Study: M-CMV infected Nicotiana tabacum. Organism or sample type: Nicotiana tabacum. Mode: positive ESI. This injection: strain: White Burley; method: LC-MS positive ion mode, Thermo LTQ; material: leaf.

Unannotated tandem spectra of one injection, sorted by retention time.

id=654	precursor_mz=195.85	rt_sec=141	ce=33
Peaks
121.02 / 5
163.10 / 21
163.85 / 100
177.09 / 7
177.96 / 4
179.07 / 3
181.74 / 6
END

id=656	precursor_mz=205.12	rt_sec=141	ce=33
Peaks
148.90 / 13
169.07 / 12
170.02 / 32
174.04 / 3
186.01 / 53
187.07 / 100
188.06 / 11
END

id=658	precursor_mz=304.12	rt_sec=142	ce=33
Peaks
111.05 / 2
199.02 / 22
285.55 / 5
286.35 / 14
286.97 / 100
END

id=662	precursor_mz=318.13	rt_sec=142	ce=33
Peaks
120.93 / 5
179.10 / 6
180.22 / 6
187.22 / 16
204.98 / 72
229.10 / 36
247.05 / 58
265.14 / 100
282.87 / 3
300.92 / 72
END

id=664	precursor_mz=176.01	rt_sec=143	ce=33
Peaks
132.04 / 3
142.90 / 2
157.08 / 4
158.89 / 100
END

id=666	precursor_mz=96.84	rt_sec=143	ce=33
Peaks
78.88 / 1
96.84 / 100
END

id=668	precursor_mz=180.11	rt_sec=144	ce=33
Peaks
123.02 / 3
132.01 / 15
132.98 / 70
133.93 / 75
135.10 / 17
144.97 / 3
146.89 / 3
148.03 / 8
151.14 / 3
152.11 / 6
161.15 / 14
162.46 / 33
163.14 / 100
179.99 / 5
END

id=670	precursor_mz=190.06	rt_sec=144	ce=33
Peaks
172.91 / 100
END

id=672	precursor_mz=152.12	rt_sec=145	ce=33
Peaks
88.92 / 3
107.02 / 8
109.08 / 3
123.02 / 73
123.96 / 15
125.04 / 3
133.00 / 10
133.97 / 7
134.93 / 100
135.99 / 9
152.08 / 11
END

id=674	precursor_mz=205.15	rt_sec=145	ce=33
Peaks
148.95 / 9
158.00 / 24
158.98 / 4
168.99 / 9
170.03 / 21
174.08 / 2
186.08 / 100
187.07 / 81
188.11 / 4
END

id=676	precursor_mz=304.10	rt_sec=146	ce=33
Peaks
111.04 / 2
199.18 / 25
285.29 / 3
286.32 / 19
286.94 / 100
END

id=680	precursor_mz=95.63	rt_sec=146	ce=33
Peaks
94.93 / 100
95.97 / 88
END

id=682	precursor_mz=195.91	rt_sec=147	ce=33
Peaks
163.08 / 16
163.93 / 100
177.08 / 13
178.07 / 9
179.08 / 3
181.74 / 6
END

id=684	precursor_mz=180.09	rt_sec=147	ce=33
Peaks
123.10 / 3
131.90 / 10
132.99 / 46
133.94 / 35
135.11 / 8
136.94 / 3
144.92 / 2
146.88 / 4
147.99 / 7
151.06 / 21
152.10 / 5
161.06 / 9
162.15 / 13
163.05 / 100
END

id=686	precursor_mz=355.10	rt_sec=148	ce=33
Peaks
193.04 / 100
END

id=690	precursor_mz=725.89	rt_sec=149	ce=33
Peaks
370.40 / 29
371.28 / 42
547.15 / 28
561.37 / 19
562.22 / 54
563.57 / 30
594.45 / 100
595.49 / 29
596.53 / 20
683.72 / 21
706.06 / 42
707.45 / 46
708.59 / 84
712.75 / 26
END

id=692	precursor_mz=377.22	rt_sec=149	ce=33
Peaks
185.12 / 6
214.92 / 100
216.01 / 8
341.43 / 2
358.37 / 5
359.18 / 8
END

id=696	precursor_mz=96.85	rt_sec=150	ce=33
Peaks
95.93 / 59
96.92 / 100
END

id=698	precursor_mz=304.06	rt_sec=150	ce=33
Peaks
111.00 / 3
199.05 / 22
225.07 / 10
285.20 / 3
286.26 / 18
286.96 / 100
END

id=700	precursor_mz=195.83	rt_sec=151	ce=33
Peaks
163.13 / 21
163.93 / 100
177.04 / 6
178.06 / 5
179.08 / 3
181.35 / 3
181.99 / 4
END

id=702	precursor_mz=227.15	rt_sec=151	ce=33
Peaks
113.99 / 100
END

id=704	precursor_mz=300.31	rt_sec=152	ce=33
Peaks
283.22 / 100
END

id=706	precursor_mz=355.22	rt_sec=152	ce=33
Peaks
145.08 / 4
163.01 / 100
337.30 / 3
END

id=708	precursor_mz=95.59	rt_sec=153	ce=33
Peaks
94.96 / 100
95.91 / 86
END

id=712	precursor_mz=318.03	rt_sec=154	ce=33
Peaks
120.87 / 3
138.97 / 100
180.01 / 5
299.66 / 3
300.61 / 41
END

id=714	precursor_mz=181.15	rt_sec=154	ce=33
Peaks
122.01 / 37
132.22 / 9
133.09 / 67
134.10 / 100
135.10 / 27
136.01 / 41
137.19 / 3
138.17 / 4
148.79 / 17
153.05 / 9
161.99 / 9
163.03 / 73
163.97 / 82
165.03 / 4
END

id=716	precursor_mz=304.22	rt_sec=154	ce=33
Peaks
165.02 / 6
198.97 / 19
285.49 / 4
286.39 / 19
287.00 / 100
END

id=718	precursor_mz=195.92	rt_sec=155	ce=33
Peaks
163.73 / 100
177.08 / 5
178.00 / 4
179.02 / 2
181.87 / 4
END

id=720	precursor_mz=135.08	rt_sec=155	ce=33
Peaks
88.99 / 100
106.86 / 4
116.96 / 3
135.00 / 29
END

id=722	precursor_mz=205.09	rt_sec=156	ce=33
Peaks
148.89 / 11
169.00 / 10
169.94 / 28
185.97 / 46
187.06 / 100
187.92 / 7
END

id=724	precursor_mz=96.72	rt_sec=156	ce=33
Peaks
95.90 / 87
96.99 / 100
END

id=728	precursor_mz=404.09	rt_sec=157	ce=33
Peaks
180.18 / 4
207.11 / 24
225.06 / 100
386.68 / 4
END

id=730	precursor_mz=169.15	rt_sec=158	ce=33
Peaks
150.04 / 2
151.04 / 100
152.09 / 5
END

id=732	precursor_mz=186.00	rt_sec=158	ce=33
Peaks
109.91 / 100
110.84 / 7
138.03 / 5
138.91 / 12
140.00 / 3
149.06 / 4
150.15 / 3
154.00 / 6
157.08 / 17
158.19 / 3
167.04 / 86
168.08 / 34
169.07 / 67
169.99 / 4
END

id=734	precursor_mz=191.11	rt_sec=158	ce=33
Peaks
113.04 / 2
118.95 / 10
130.08 / 9
148.07 / 3
154.93 / 2
158.82 / 3
160.83 / 20
163.20 / 2
164.10 / 3
166.21 / 3
172.10 / 14
173.04 / 100
174.12 / 13
190.75 / 4
END

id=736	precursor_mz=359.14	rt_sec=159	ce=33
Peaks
189.99 / 20
191.01 / 100
192.05 / 3
END

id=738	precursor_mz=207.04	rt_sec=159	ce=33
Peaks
129.92 / 10
130.82 / 8
149.03 / 8
150.05 / 11
151.04 / 13
161.23 / 11
171.12 / 28
173.92 / 42
175.05 / 15
179.31 / 9
187.94 / 59
189.11 / 100
190.17 / 12
191.94 / 9
END

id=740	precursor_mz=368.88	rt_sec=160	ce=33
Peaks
110.05 / 6
185.01 / 100
END

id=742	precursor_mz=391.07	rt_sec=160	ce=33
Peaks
207.04 / 100
END

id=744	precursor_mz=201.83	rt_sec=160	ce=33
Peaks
102.01 / 12
113.07 / 9
141.93 / 5
145.08 / 30
156.05 / 21
159.08 / 20
166.99 / 16
169.25 / 8
170.03 / 5
173.18 / 9
174.14 / 11
183.02 / 36
184.15 / 74
185.08 / 100
END

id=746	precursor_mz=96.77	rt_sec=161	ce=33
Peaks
95.88 / 50
97.05 / 100
END

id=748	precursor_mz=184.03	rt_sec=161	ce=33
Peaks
108.13 / 6
108.83 / 77
109.88 / 100
139.09 / 2
155.86 / 3
156.90 / 4
165.02 / 5
166.00 / 34
167.04 / 43
END

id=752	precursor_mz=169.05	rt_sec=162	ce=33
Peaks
141.10 / 3
150.14 / 40
151.10 / 100
152.07 / 3
END

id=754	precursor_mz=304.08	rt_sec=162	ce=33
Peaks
199.05 / 18
271.11 / 2
285.55 / 5
286.87 / 100
END

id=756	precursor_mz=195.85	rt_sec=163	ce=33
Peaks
163.11 / 18
163.92 / 100
177.09 / 6
178.01 / 5
178.92 / 4
181.79 / 5
END

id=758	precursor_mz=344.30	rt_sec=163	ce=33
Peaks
327.29 / 100
END

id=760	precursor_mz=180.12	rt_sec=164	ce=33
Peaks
122.95 / 2
132.01 / 12
133.07 / 53
134.07 / 55
135.03 / 11
146.93 / 3
147.94 / 7
150.92 / 6
152.06 / 3
161.02 / 8
162.14 / 13
162.94 / 100
180.11 / 3
END

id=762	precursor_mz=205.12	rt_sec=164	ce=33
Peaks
148.97 / 5
168.96 / 6
170.04 / 21
186.21 / 34
187.13 / 100
188.07 / 7
END

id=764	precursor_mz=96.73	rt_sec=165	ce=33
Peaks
78.91 / 1
97.04 / 100
END

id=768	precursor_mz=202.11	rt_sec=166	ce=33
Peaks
154.11 / 6
155.09 / 34
155.96 / 100
157.01 / 5
184.05 / 4
185.02 / 11
END

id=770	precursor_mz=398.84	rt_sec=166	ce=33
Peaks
154.14 / 15
200.02 / 100
END

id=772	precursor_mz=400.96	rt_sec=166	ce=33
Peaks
154.03 / 13
154.98 / 5
156.04 / 3
200.05 / 100
201.01 / 76
202.02 / 22
END

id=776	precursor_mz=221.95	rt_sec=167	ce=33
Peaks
161.08 / 9
163.17 / 14
165.12 / 10
170.41 / 8
175.07 / 13
176.00 / 10
176.96 / 19
177.92 / 27
178.98 / 10
190.06 / 21
203.12 / 65
204.25 / 100
205.23 / 56
208.15 / 16
END

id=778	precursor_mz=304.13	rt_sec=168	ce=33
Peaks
111.12 / 3
171.04 / 2
198.56 / 3
199.21 / 27
222.99 / 5
223.94 / 2
224.92 / 5
285.17 / 5
286.36 / 37
287.05 / 100
END

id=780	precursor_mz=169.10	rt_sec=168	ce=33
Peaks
121.88 / 2
123.05 / 2
137.00 / 4
141.17 / 10
150.09 / 54
151.16 / 100
152.08 / 65
END

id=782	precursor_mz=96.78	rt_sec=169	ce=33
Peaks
54.95 / 1
96.95 / 100
END

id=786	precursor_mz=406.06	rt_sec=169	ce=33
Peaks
133.15 / 5
173.26 / 8
175.12 / 100
191.07 / 2
209.05 / 2
227.06 / 9
244.04 / 16
259.14 / 4
353.30 / 22
374.15 / 13
387.30 / 3
388.41 / 7
389.16 / 2
END

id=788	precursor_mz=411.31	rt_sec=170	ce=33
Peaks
203.00 / 5
231.23 / 4
249.11 / 4
353.26 / 100
354.33 / 15
END

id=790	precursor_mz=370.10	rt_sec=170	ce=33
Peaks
177.07 / 4
335.16 / 100
352.50 / 3
353.20 / 13
END

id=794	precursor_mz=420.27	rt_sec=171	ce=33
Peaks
144.91 / 12
162.95 / 9
205.18 / 17
217.08 / 16
222.90 / 7
235.06 / 6
241.14 / 13
252.88 / 19
258.35 / 6
258.98 / 43
270.91 / 31
277.03 / 19
294.43 / 21
295.15 / 100
END
